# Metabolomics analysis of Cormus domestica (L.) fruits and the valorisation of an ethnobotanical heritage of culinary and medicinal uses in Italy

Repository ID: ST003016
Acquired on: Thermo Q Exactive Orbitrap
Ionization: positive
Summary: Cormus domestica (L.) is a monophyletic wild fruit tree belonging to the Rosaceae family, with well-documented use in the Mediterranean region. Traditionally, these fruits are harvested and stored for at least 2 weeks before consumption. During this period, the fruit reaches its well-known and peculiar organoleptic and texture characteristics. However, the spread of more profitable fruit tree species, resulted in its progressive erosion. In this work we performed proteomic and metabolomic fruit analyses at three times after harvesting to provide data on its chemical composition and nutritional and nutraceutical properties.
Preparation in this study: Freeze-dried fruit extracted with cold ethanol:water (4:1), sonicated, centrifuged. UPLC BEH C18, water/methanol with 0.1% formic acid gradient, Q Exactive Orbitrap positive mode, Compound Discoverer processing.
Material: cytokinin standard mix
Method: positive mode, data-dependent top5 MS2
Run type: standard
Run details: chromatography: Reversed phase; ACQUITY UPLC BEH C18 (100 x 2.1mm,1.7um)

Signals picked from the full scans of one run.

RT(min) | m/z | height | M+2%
12.92 | 237.1456 | 9.8e5 | -
12.92 | 606.4721 | 3.6e5 | -
12.92 | 143.0676 | 3.5e5 | -
12.94 | 156.9539 | 6.2e5 | -
12.94 | 227.9693 | 3.8e5 | -
12.94 | 210.9054 | 3.2e5 | -
12.95 | 591.4949 | 8.2e5 | -
12.95 | 110.0085 | 8.1e5 | -
12.95 | 289.9251 | 4.8e5 | -
12.95 | 211.1438 | 3.6e5 | -
12.95 | 311.1824 | 3.2e5 | -
12.95 | 179.1038 | 3.1e5 | -
12.96 | 136.0731 | 6.5e5 | -
12.96 | 106.0403 | 6.4e5 | -
12.96 | 183.0987 | 6.1e5 | -
12.96 | 452.8582 | 5.3e5 | -
12.96 | 185.0417 | 4.9e5 | -
12.98 | 149.0055 | 1.3e6 | -
12.98 | 116.9813 | 1.2e6 | -
12.98 | 418.8792 | 1.1e6 | -
12.98 | 486.8666 | 8.7e5 | -
12.98 | 143.0355 | 8.7e5 | -
12.98 | 381.2606 | 3.2e5 | -
12.99 | 123.0501 | 4.2e5 | -
13.00 | 617.5105 | 1.3e6 | -
13.00 | 395.3032 | 4.1e5 | -
13.01 | 107.0370 | 9.1e5 | -
13.01 | 442.8454 | 8.4e5 | -
13.01 | 230.9659 | 6.0e5 | -
13.01 | 276.2294 | 4.1e5 | -
13.02 | 374.8584 | 1.5e6 | -
13.02 | 248.8964 | 1.3e6 | -
13.02 | 209.0330 | 1.0e6 | -
13.02 | 376.8553 | 1.0e6 | -
13.02 | 174.0608 | 9.6e5 | -
13.02 | 150.0083 | 7.9e5 | -
13.02 | 149.0194 | 7.3e5 | -
13.02 | 136.0041 | 6.0e5 | -
13.02 | 149.9717 | 5.1e5 | -
13.04 | 153.0427 | 1.5e6 | -
13.04 | 190.0383 | 1.4e6 | -
13.04 | 144.0323 | 1.2e6 | -
13.04 | 310.8668 | 1.1e6 | -
13.04 | 138.9892 | 9.5e5 | -
13.04 | 338.8984 | 8.9e5 | -
13.04 | 157.0018 | 7.7e5 | -
13.04 | 294.9042 | 7.0e5 | -
13.04 | 185.0310 | 6.9e5 | -
13.04 | 124.9756 | 6.2e5 | -
13.04 | 255.1198 | 5.3e5 | -
13.05 | 131.0013 | 1.4e6 | -
13.05 | 235.0849 | 1.4e6 | -
13.05 | 210.9364 | 1.1e6 | -
13.05 | 292.9075 | 9.4e5 | -
13.05 | 212.9352 | 8.5e5 | -
13.05 | 249.1008 | 6.4e5 | -
13.05 | 118.9434 | 5.3e5 | -
13.06 | 210.0066 | 1.5e6 | -
13.06 | 338.2318 | 1.2e6 | -
13.06 | 195.0172 | 1.2e6 | -
13.06 | 460.7956 | 1.1e6 | -
13.06 | 169.9800 | 1.0e6 | -
13.06 | 281.9073 | 1.0e6 | -
13.06 | 288.9557 | 9.8e5 | -
13.06 | 245.1145 | 8.8e5 | -
13.06 | 223.0486 | 8.6e5 | -
13.06 | 140.9572 | 8.4e5 | -
13.06 | 386.8425 | 7.3e5 | -
13.06 | 169.9835 | 6.7e5 | -
13.06 | 112.0068 | 6.0e5 | -
13.07 | 290.9176 | 1.6e6 | -
13.07 | 286.9587 | 1.3e6 | -
13.07 | 464.7901 | 1.3e6 | -
13.07 | 193.9954 | 1.3e6 | -
13.07 | 194.9796 | 1.2e6 | -
13.07 | 324.2165 | 1.2e6 | -
13.07 | 320.8540 | 1.2e6 | -
13.07 | 99.9689 | 1.1e6 | -
13.07 | 192.9756 | 1.1e6 | -
13.07 | 396.8062 | 1.0e6 | -
13.07 | 292.9160 | 9.8e5 | -
13.07 | 91.9562 | 8.2e5 | -
13.07 | 190.0005 | 8.2e5 | -
13.07 | 258.8914 | 8.0e5 | -
13.07 | 114.9738 | 7.6e5 | -
13.07 | 147.0500 | 6.6e5 | -
13.07 | 156.9647 | 6.4e5 | -
13.07 | 170.0961 | 5.6e5 | -
13.09 | 406.7901 | 1.6e6 | -
13.09 | 109.9585 | 1.6e6 | -
13.09 | 366.8586 | 1.6e6 | -
13.09 | 178.9103 | 1.6e6 | -
13.09 | 139.9878 | 1.5e6 | -
13.09 | 106.9636 | 1.5e6 | -
13.09 | 88.9527 | 1.4e6 | -
13.09 | 394.8076 | 1.4e6 | -
13.09 | 95.9544 | 1.4e6 | -
13.09 | 264.8467 | 1.3e6 | -
13.09 | 303.8770 | 1.3e6 | -
13.09 | 133.9724 | 1.3e6 | -
